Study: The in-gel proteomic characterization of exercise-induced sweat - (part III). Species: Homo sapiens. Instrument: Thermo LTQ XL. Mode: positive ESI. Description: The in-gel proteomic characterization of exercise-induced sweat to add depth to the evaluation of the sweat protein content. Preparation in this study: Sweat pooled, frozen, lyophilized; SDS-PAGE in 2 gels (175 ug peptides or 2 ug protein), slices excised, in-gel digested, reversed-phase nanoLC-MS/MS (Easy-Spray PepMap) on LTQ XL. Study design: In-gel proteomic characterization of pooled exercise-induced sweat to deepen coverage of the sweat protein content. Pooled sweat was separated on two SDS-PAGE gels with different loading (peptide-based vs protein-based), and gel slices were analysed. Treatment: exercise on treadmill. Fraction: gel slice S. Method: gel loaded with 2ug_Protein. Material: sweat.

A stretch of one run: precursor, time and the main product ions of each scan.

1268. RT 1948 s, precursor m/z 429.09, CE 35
short, up to 5%: 357.65 392.97 412.05 | medium, 5 to 30%: 358.59 410.46 411.15 319.03 | tall, over 30%: 341.06

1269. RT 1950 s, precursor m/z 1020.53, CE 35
short, up to 5%: 888.28 653.23 560.42 835.39 542.69 853.71 775.21 972.32 | medium, 5 to 30%: 870.36 688.31 739.43 389.31 803.47 571.14 1003.45 488.39 1002.65 757.45 1001.99 | tall, over 30%: 820.48 670.29 852.35

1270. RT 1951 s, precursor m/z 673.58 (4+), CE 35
medium, 5 to 30%: 658.30 835.86 855.79 656.18 849.56 629.39 793.38 653.10 | tall, over 30%: 655.34 865.29 803.12 826.35 660.83 637.44 854.83 836.49 832.40 860.02 641.40 664.78 853.96 665.43

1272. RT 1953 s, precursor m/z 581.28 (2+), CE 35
short, up to 5%: 1015.43 572.35 303.30 858.51 922.55 754.34 | medium, 5 to 30%: 940.34 390.26 975.58 772.46 519.39 286.08 958.33 204.20 563.21 643.41 632.54 415.18 187.07 | tall, over 30%: 876.50 747.42 488.34

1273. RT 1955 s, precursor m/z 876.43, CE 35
short, up to 5%: 538.11 747.47 840.47 637.19 712.50 303.23 556.45 358.16 673.30 524.11 412.37 469.32 519.33 627.54 555.73 | medium, 5 to 30%: 390.23 857.87 655.21 413.31 526.37 | tall, over 30%: 858.51 632.45

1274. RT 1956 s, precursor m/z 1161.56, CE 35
medium, 5 to 30%: 643.30 583.34 747.42 940.59 772.33 859.60 754.46 526.00 599.33 858.97 519.46 922.24 811.14 | tall, over 30%: 1046.53 1143.48 1144.57 632.49 698.20 876.42 841.42 390.11 454.27

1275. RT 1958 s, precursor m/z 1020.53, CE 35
medium, 5 to 30%: 1002.27 739.38 688.43 389.37 488.26 571.23 803.57 851.81 888.56 973.31 757.40 984.39 835.61 976.53 775.60 802.81 860.43 1005.08 | tall, over 30%: 820.45 670.43 870.45 852.53

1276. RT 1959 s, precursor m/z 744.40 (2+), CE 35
medium, 5 to 30%: 584.44 687.84 735.12 660.67 775.46 727.41 715.83 679.96 661.58 1284.74 714.64 1285.92 255.17 1098.78 | tall, over 30%: 726.46 725.52 904.63 699.63 659.69 1003.60 1074.69 1189.47

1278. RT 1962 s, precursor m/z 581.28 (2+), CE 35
short, up to 5%: 562.46 754.35 859.46 811.27 303.20 | medium, 5 to 30%: 488.25 975.61 390.37 940.33 772.31 519.31 286.12 958.42 563.24 204.18 632.51 186.91 643.30 415.17 858.55 | tall, over 30%: 876.46 747.46

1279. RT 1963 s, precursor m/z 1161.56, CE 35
medium, 5 to 30%: 975.66 583.34 390.30 754.44 528.54 643.37 1125.69 940.02 876.16 599.44 940.63 355.11 841.40 747.37 | tall, over 30%: 1143.60 1046.68 1144.64 698.18 859.42 632.45 454.10 772.31

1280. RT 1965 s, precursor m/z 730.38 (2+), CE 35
medium, 5 to 30%: 632.49 721.36 1256.85 941.53 1162.45 708.28 1070.54 670.92 1257.78 710.85 849.22 | tall, over 30%: 711.74 1046.66 645.75 876.55 712.50 975.68 713.31 674.25 1161.56 719.18 584.54

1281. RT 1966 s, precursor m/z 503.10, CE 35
short, up to 5%: 494.04 389.05 485.96 467.11 265.18 298.19 458.95 409.24 443.91 373.26 464.74 458.25 466.47 483.13 | medium, 5 to 30%: 415.09 485.16 484.45 341.02 456.94 298.82 221.07 | tall, over 30%: 281.02

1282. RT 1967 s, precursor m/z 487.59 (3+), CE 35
medium, 5 to 30%: 471.05 469.47 201.11 876.52 229.03 748.63 390.28 584.46 457.55 414.96 637.87 632.37 357.59 395.05 452.15 389.21 278.71 472.01 673.99 | tall, over 30%: 747.45 470.11 519.38

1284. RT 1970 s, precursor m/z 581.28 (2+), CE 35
short, up to 5%: 303.32 530.30 859.46 1015.56 754.32 | medium, 5 to 30%: 940.36 975.64 390.24 519.33 772.38 286.13 204.12 415.19 958.55 643.32 632.48 562.63 563.28 187.21 | tall, over 30%: 876.47 747.40 488.30

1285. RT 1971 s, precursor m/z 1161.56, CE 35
medium, 5 to 30%: 1125.47 841.62 772.14 643.35 583.20 859.45 922.30 354.82 823.34 1126.40 625.46 858.83 | tall, over 30%: 1046.61 1144.63 1143.52 632.37 940.44 454.26 747.44 811.36 698.27 390.38

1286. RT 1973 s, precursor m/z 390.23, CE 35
short, up to 5%: 130.09 276.11 319.53 | medium, 5 to 30%: 371.35 337.28 373.09 261.07 348.91 353.90 187.17 330.94 147.09 233.35 303.16 362.29 346.03 141.17 381.39 | tall, over 30%: 204.19 372.08 186.21 129.15

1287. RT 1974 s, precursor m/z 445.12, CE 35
short, up to 5%: 351.06 399.04 425.18 445.08 217.12 400.79 199.14 318.48 340.14 387.03 229.14 417.10 436.09 385.52 358.36 384.11 | medium, 5 to 30%: 341.20 428.44 426.59 409.13 | tall, over 30%: 429.19 427.21

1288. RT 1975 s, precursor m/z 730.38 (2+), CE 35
medium, 5 to 30%: 1047.73 684.24 615.94 1257.59 414.20 1027.06 717.13 | tall, over 30%: 712.31 1046.60 711.29 876.54 645.60 975.53 1161.67 584.59 747.61 721.13 713.30 1162.68 699.06 390.10 632.57

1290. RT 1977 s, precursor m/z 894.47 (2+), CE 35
short, up to 5%: 489.29 1360.78 788.04 | medium, 5 to 30%: 768.38 1003.67 1230.66 1132.70 786.34 639.35 750.40 1641.85 787.39 657.36 1359.74 540.23 1231.72 769.41 1642.89 621.32 1113.64 | tall, over 30%: 1002.61 1131.69

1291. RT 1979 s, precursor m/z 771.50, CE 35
medium, 5 to 30%: 467.24 300.15 580.50 423.19 494.28 385.11 536.36 597.42 607.36 587.48 368.33 395.13 314.15 | tall, over 30%: 526.28 413.32 512.20 625.41 458.48 481.30 498.30 508.24 359.36

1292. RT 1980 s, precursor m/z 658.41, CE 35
short, up to 5%: 350.20 | medium, 5 to 30%: 512.24 467.38 385.21 359.29 494.22 395.16 246.25 399.25 640.41 368.17 423.30 201.06 354.12 466.55 639.44 441.11 213.13 | tall, over 30%: 458.36 413.11 300.15 484.31

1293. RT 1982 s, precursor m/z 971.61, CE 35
medium, 5 to 30%: 496.20 694.30 482.23 807.48 712.45 825.51 458.33 681.45 367.14 609.24 413.26 514.29 481.47 568.28 526.30 698.57 667.35 658.50 | tall, over 30%: 595.22 708.32 613.39 726.54

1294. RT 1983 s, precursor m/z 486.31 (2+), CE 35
short, up to 5%: 708.40 385.22 469.16 458.41 807.39 | medium, 5 to 30%: 173.13 201.08 386.33 726.44 587.39 825.52 314.20 269.13 468.12 246.23 | tall, over 30%: 771.52 658.48

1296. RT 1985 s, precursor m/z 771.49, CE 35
medium, 5 to 30%: 508.30 359.39 300.16 467.23 536.30 484.36 423.26 494.27 597.48 385.22 587.40 395.23 607.44 314.18 | tall, over 30%: 526.29 512.34 413.27 458.50 625.42 498.43 580.27 481.34

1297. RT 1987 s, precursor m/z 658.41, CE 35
short, up to 5%: 350.05 371.25 255.02 | medium, 5 to 30%: 512.43 385.26 399.17 359.35 640.40 395.11 494.35 246.26 201.12 639.45 423.07 368.30 354.15 511.78 | tall, over 30%: 458.40 413.13 300.11 467.08 484.27

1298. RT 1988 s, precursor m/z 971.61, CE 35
medium, 5 to 30%: 825.62 807.48 482.31 694.32 594.59 458.36 367.06 707.85 712.54 514.27 481.52 526.12 681.42 667.28 609.19 413.28 698.43 | tall, over 30%: 595.31 708.46 613.28 726.59 496.14

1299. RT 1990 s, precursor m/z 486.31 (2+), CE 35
short, up to 5%: 246.29 385.08 458.33 708.42 807.28 396.33 359.36 449.88 469.13 427.06 467.26 | medium, 5 to 30%: 173.10 201.02 386.31 726.50 587.49 468.12 825.44 314.18 269.24 | tall, over 30%: 771.54 658.50

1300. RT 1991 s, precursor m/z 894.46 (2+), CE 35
short, up to 5%: 489.43 1542.86 881.86 1113.65 1428.69 | medium, 5 to 30%: 876.64 1359.80 786.52 1641.80 750.48 639.50 875.47 540.27 787.60 707.42 621.46 657.40 706.74 | tall, over 30%: 1002.53 1131.72 1230.71 768.42

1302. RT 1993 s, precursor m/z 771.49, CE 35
medium, 5 to 30%: 359.28 481.28 467.17 300.12 314.20 494.24 423.10 385.07 484.39 580.45 607.35 536.25 395.27 752.93 368.31 | tall, over 30%: 526.31 413.26 512.40 625.45 458.39 508.28 498.45

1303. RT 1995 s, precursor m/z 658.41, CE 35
medium, 5 to 30%: 467.46 359.28 385.31 246.30 399.26 640.30 423.17 201.01 494.33 368.20 395.09 466.79 412.61 354.25 639.29 212.90 299.58 | tall, over 30%: 458.35 413.30 300.18 512.34 484.29
